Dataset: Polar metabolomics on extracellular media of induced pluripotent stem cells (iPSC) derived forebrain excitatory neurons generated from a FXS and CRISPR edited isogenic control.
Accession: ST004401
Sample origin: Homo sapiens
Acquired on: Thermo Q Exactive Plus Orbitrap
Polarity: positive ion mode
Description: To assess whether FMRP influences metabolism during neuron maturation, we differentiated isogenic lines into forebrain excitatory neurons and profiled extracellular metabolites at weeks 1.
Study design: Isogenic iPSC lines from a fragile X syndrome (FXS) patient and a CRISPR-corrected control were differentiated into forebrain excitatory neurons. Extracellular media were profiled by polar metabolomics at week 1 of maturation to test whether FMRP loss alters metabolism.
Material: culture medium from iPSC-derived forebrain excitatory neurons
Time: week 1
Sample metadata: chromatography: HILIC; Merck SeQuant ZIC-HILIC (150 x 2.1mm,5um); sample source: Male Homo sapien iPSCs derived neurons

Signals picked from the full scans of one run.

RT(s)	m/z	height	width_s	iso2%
89	159.076	4.5e4	108	-
89	163.133	3.6e4	60	-
89	234.149	3.0e4	22	-
90	114.103	4.1e4	44	-
90	171.138	3.4e4	12	-
92	191.085	3.9e4	22	-
92	160.076	3.8e4	63	-
95	213.123	4.9e4	48	-
95	296.051	4.4e4	99	-
95	277.095	3.6e4	15	-
95	177.033	3.3e4	28	-
95	232.170	3.3e4	16	-
95	108.069	2.7e4	7	-
96	199.152	7.1e4	29	-
96	180.129	6.1e4	71	-
96	126.074	3.4e4	19	-
96	177.066	3.3e4	22	-
98	138.066	2.1e5	121	-
98	196.133	4.4e4	109	-
98	106.065	3.5e4	16	-
98	335.158	3.0e4	9	-
99	208.133	5.7e4	64	-
99	230.139	4.7e4	20	-
99	191.054	4.6e4	19	-
99	194.104	4.3e4	83	-
99	158.040	3.8e4	9	-
99	224.114	2.8e4	12	-
99	156.138	2.8e4	28	-
99	141.051	2.7e4	12	-
99	189.123	2.7e4	16	-
101	206.154	2.2e5	54	-
101	252.025	4.5e4	38	-
101	169.142	3.6e4	25	-
101	212.087	3.1e4	13	-
102	118.083	9.5e4	31	-
102	179.081	4.1e4	33	-
102	140.107	3.6e4	71	-
102	146.071	3.5e4	16	-
102	112.059	3.2e4	13	-
102	223.119	3.2e4	15	-
102	101.060	3.0e4	29	-
102	154.050	2.8e4	16	-
103	148.087	2.2e5	121	-
103	125.082	2.0e5	122	-
103	122.081	4.3e4	64	-
103	177.139	4.0e4	86	-
105	128.126	4.4e4	63	-
105	152.107	3.5e4	47	-
105	188.129	3.2e4	29	-
106	145.097	1.2e5	119	-
106	131.126	7.0e4	76	-
106	100.087	5.5e4	80	-
106	134.118	4.1e4	76	-
106	183.124	4.0e4	17	-
106	159.100	3.3e4	79	-
106	153.139	3.3e4	9	-
108	143.118	1.2e5	119	-
108	212.106	4.7e4	33	-
108	87.100	3.1e4	9	-
109	178.130	5.1e4	23	-
109	137.059	3.3e4	12	-
109	200.093	3.2e4	19	-
109	335.196	3.0e4	15	-
109	184.133	2.8e4	13	-
109	123.075	2.5e4	10	-
111	199.217	1.1e5	25	-
111	137.090	3.6e4	17	-
112	158.986	3.1e4	17	-
114	628.195	1.6e5	10	46
114	702.213	1.4e5	10	-
114	225.131	1.1e5	54	-
114	776.232	1.0e5	12	55
114	850.251	7.8e4	10	64
114	704.213	7.6e4	9	-
114	708.512	4.6e4	6	-
115	371.101	1.7e5	10	-
115	554.176	1.2e5	10	42
115	445.120	7.1e4	7	-
115	171.138	5.4e4	22	-
115	178.131	5.4e4	16	-
115	463.130	5.0e4	6	-
115	355.070	4.7e4	6	-
117	101.071	3.0e5	122	-
117	155.154	1.8e5	111	-
117	144.066	1.1e5	118	-
117	223.063	9.9e4	12	-
117	420.332	6.4e4	7	-
117	178.115	4.8e4	73	-
117	186.113	4.8e4	71	-
117	156.113	4.6e4	74	-
117	212.084	4.4e4	42	-
118	104.071	4.5e5	26	-
118	91.055	3.1e5	57	-
118	448.328	2.9e5	9	-
118	471.294	2.0e5	7	-
118	485.289	1.7e5	9	-
118	620.437	1.3e5	6	-
118	502.316	1.3e5	7	-
118	664.461	8.6e4	10	-
118	210.197	7.4e4	51	-
118	297.082	7.4e4	6	-
118	391.284	5.7e4	6	-
118	468.389	5.2e4	16	-
118	163.075	4.2e4	68	-
119	336.228	2.8e5	7	-
119	505.411	2.3e5	7	-
119	460.269	1.9e5	6	-
119	576.411	1.5e5	7	-
119	532.385	1.4e5	7	-
119	494.370	1.4e5	6	-
119	444.331	1.2e5	7	-
119	703.214	1.1e5	10	-
119	378.212	9.9e4	6	-
119	135.081	7.6e4	6	-
119	438.379	4.5e4	20	-
119	196.080	3.5e4	12	-
121	404.207	3.6e5	10	-
121	119.086	2.6e5	19	-
121	105.070	2.2e5	13	-
121	113.060	2.0e5	122	-
121	118.065	1.7e5	13	-
121	258.243	1.6e5	6	-
121	97.065	1.2e5	7	-
121	109.101	1.2e5	6	-
121	211.181	8.2e4	29	-
121	101.060	6.7e4	7	-
122	493.129	4.5e5	24	-
122	111.081	1.9e5	13	-
122	398.242	9.5e4	7	-
125	195.005	2.9e5	13	-
125	117.786	1.7e5	14	-
125	121.101	1.2e5	31	-
127	104.475	4.6e5	8	-
127	71.049	4.1e5	14	-
127	160.062	3.6e5	11	-
127	104.362	3.4e5	10	-
127	97.026	3.2e5	10	-
127	135.053	1.4e5	6	-
127	211.133	9.8e4	20	-
128	469.819	3.5e5	14	-
128	470.475	2.9e5	16	-
128	109.051	2.0e5	11	-
128	74.605	8.8e4	10	-
129	137.046	2.8e5	11	-
129	149.000	2.4e5	10	-
129	283.058	1.4e5	18	-
131	470.058	3.6e5	10	-
131	206.091	3.0e5	13	-
131	470.001	2.4e5	7	-
131	206.009	1.0e5	10	-
131	109.065	9.2e4	24	-
132	221.153	2.8e5	11	-
132	681.231	2.6e5	23	-
134	99.044	1.4e5	7	-
135	456.129	3.1e5	9	-
135	97.065	2.0e5	13	-
135	136.056	1.3e5	14	-
135	141.091	1.1e5	11	-
135	109.101	1.1e5	24	-
135	336.202	1.1e5	6	-
135	165.091	9.4e4	6	-
135	155.107	8.1e4	7	-
135	179.107	7.7e4	10	-
135	276.170	6.8e4	10	-
136	206.096	2.2e5	24	-
136	508.100	2.0e5	20	-
136	95.086	1.4e5	14	-
136	115.076	1.2e5	19	-
136	139.075	8.5e4	10	-
136	353.048	8.0e4	7	-
136	240.160	7.9e4	7	-
136	132.056	6.9e4	156	-
136	131.070	5.4e4	7	-
138	236.128	3.9e5	9	-
138	288.253	3.5e5	13	-
138	251.164	1.5e5	7	-
138	272.258	1.5e5	10	-
138	258.243	1.5e5	13	-
138	514.108	1.4e5	16	-
138	169.086	1.2e5	9	-
138	334.295	9.3e4	9	-
138	153.091	8.9e4	19	-
138	496.339	8.6e4	7	-
138	458.143	8.2e4	9	-
138	149.096	7.0e4	19	-
138	133.101	6.8e4	34	-
138	137.071	6.4e4	17	-
138	107.086	6.3e4	9	-
138	117.074	4.6e4	13	-
139	120.081	3.7e5	9	-
139	442.112	3.4e5	7	-
139	166.086	3.1e5	10	-
139	230.248	3.0e5	10	-
139	983.243	2.5e5	13	-
139	476.306	1.4e5	9	-
139	122.097	1.3e5	166	-
139	183.102	1.2e5	10	-
139	287.081	1.2e5	6	-
139	703.213	1.1e5	14	-
139	228.196	6.9e4	16	-
139	167.107	6.1e4	7	-
141	244.191	4.4e5	7	-
141	150.091	1.1e5	13	-
141	262.238	8.8e4	9	-
141	165.102	8.1e4	117	-
141	135.053	5.2e4	9	-
141	209.154	4.3e4	7	-
142	778.284	2.8e5	7	-
142	304.248	2.7e5	11	-
142	432.280	1.8e5	10	-
142	174.149	1.5e5	34	-
142	800.265	1.2e5	6	-
142	202.144	1.1e5	11	-
142	238.199	9.4e4	40	-
142	218.154	9.0e4	11	-
142	104.037	5.5e4	7	-
142	230.067	5.2e4	26	-
144	83.061	4.0e5	11	-
144	869.238	2.7e5	7	-
144	152.071	2.5e5	9	-
144	388.254	2.4e5	10	-
144	188.143	1.8e5	13	-
144	347.103	1.4e5	9	-
144	354.205	1.4e5	7	-
144	165.031	1.4e5	9	-
144	279.170	1.0e5	11	-
144	200.128	7.5e4	19	-
145	239.106	3.9e5	9	-
145	400.129	2.4e5	6	-
145	244.059	2.1e5	40	-
145	891.219	2.0e5	9	-
145	365.207	1.8e5	36	-
145	245.186	1.8e5	9	-
145	214.144	1.2e5	43	-
145	119.085	1.1e5	9	-
145	156.138	9.1e4	13	-
145	144.927	8.4e4	27	-
145	167.154	7.4e4	16	-
145	154.123	4.5e4	13	-
146	280.121	3.5e5	59	-
146	799.196	3.2e5	7	-
146	344.228	2.6e5	9	-
146	142.086	1.7e5	131	-
146	212.164	1.6e5	9	-
146	198.113	1.4e5	22	-
146	208.110	9.5e4	13	-
146	196.119	9.1e4	9	-
146	327.201	8.6e4	9	-
146	110.097	8.1e4	29	-
146	229.089	7.6e4	32	-
146	318.119	6.1e4	13	-
146	152.107	5.0e4	32	-
148	283.175	3.4e5	7	-
148	300.202	3.0e5	7	-
148	158.118	2.3e5	144	-
148	154.053	2.3e5	17	-
148	567.163	2.0e5	13	-
148	460.159	1.7e5	11	-
148	468.128	1.5e5	6	-
148	313.176	1.4e5	33	-
148	205.097	1.3e5	7	-
148	188.071	1.3e5	7	-
148	265.155	1.2e5	9	-
148	212.128	1.2e5	13	-
148	201.160	1.1e5	23	-
148	282.136	1.1e5	16	-
148	182.048	1.0e5	16	-
148	226.012	7.6e4	34	-
148	305.157	7.5e4	6	-
148	335.131	7.2e4	24	-
148	241.986	7.0e4	13	-
148	183.113	6.6e4	43	-
148	144.138	5.4e4	14	-
149	206.025	5.0e5	29	-
149	306.264	3.1e5	10	-
149	231.170	2.5e5	7	-
149	222.112	1.8e5	7	-
149	265.129	1.0e5	7	-
149	188.128	9.5e4	19	-
149	234.206	9.0e4	7	-
149	210.112	8.1e4	147	-
149	170.118	7.7e4	20	-
149	353.207	7.2e4	95	-
149	163.123	6.5e4	13	-
149	218.139	6.0e4	10	-
149	165.139	4.8e4	14	-
151	261.131	2.1e5	9	-
151	302.196	1.9e5	7	-
151	261.121	1.4e5	10	-
151	256.175	1.3e5	6	-
151	228.232	1.3e5	159	-
151	169.134	1.0e5	14	-
151	284.197	9.9e4	10	-
151	185.201	9.6e4	26	-
151	118.083	9.4e4	6	-
151	298.100	8.8e4	6	-
151	140.107	7.9e4	62	-
151	428.275	7.6e4	16	-
151	228.123	7.5e4	27	-
151	118.091	7.3e4	7	-
151	405.199	7.1e4	26	-
152	72.081	4.5e5	45	-
152	125.071	3.8e5	33	-
152	563.222	3.8e5	9	-
152	283.111	3.0e5	10	-
152	86.061	2.4e5	29	-
152	217.104	1.7e5	11	-
152	106.087	1.6e5	149	-
152	112.112	1.6e5	52	-
152	352.075	1.3e5	16	-
152	138.091	1.2e5	36	-
152	192.088	9.9e4	37	-
152	265.112	9.1e4	24	-
152	133.086	8.3e4	11	-
152	235.080	8.0e4	23	-
152	224.092	7.3e4	33	-
152	320.135	7.0e4	55	-
152	111.067	6.3e4	9	-
152	283.165	6.2e4	26	-
152	318.077	5.9e4	49	-
154	216.066	1.4e5	27	-
154	119.086	1.1e5	19	-
154	296.135	7.2e4	13	-
154	204.124	5.5e4	16	-
154	88.113	5.3e4	32	-
154	137.107	4.4e4	11	-
155	125.107	2.8e5	156	-
155	100.076	2.1e5	153	-
155	179.064	1.6e5	161	-
155	281.107	1.1e5	19	-
155	121.076	9.3e4	52	-
155	118.082	8.9e4	30	-
155	215.094	6.9e4	13	-
155	120.056	6.8e4	11	-
155	175.144	6.2e4	16	-
155	98.097	5.8e4	37	-
155	200.164	5.7e4	19	-
155	216.123	5.7e4	23	-
155	135.092	4.9e4	23	-
155	132.081	4.8e4	13	-
155	149.071	4.2e4	19	-
155	244.118	3.5e4	7	-
157	222.098	2.7e5	62	-
157	222.116	2.2e5	42	-
157	373.099	1.4e5	26	-
157	198.080	1.4e5	34	-
157	214.099	1.3e5	29	-
157	220.083	1.1e5	69	-
157	96.081	1.1e5	14	-
157	212.084	9.8e4	19	-
157	213.160	9.7e4	26	-
157	130.098	9.1e4	69	-
157	302.103	8.8e4	32	-
157	154.086	7.9e4	102	-
157	182.190	7.7e4	36	-
157	234.124	7.1e4	19	-
157	170.129	6.8e4	75	-
157	274.165	6.3e4	45	-
157	166.123	6.1e4	14	-
157	158.081	5.3e4	32	-
157	393.297	4.6e4	13	-
157	133.079	4.0e4	11	-
158	821.177	4.6e5	49	-
158	633.171	1.9e5	55	-
158	136.022	1.9e5	42	-
158	118.065	1.8e5	22	-
158	155.118	1.4e5	24	-
158	144.048	1.3e5	11	-
158	211.180	1.3e5	52	-
158	132.121	7.7e4	36	-
158	212.087	7.6e4	16	-
158	168.102	6.5e4	27	-
158	176.035	5.8e4	30	-
158	176.082	4.7e4	11	-
159	330.060	3.4e5	45	-
159	241.154	1.7e5	82	-
159	131.163	1.4e5	56	-
159	178.115	7.5e4	19	-
159	141.077	6.7e4	92	-
159	257.149	6.5e4	75	-
159	120.091	6.3e4	26	-
159	75.056	6.2e4	47	-
159	236.164	5.3e4	29	-
159	111.044	4.6e4	9	-
159	203.184	4.1e4	11	-
159	120.066	4.0e4	14	-
161	100.024	2.2e5	42	-
161	478.079	1.4e5	46	-
161	167.118	9.9e4	29	-
161	173.071	8.5e4	24	-
161	115.089	5.8e4	9	-
161	207.112	5.6e4	9	-
162	383.217	1.3e5	72	-
162	137.071	9.8e4	123	-
162	400.359	7.0e4	36	-
162	174.055	6.5e4	36	-
162	102.055	5.8e4	68	-
162	264.157	5.3e4	13	-
162	192.077	5.3e4	27	-
162	230.139	5.2e4	39	-
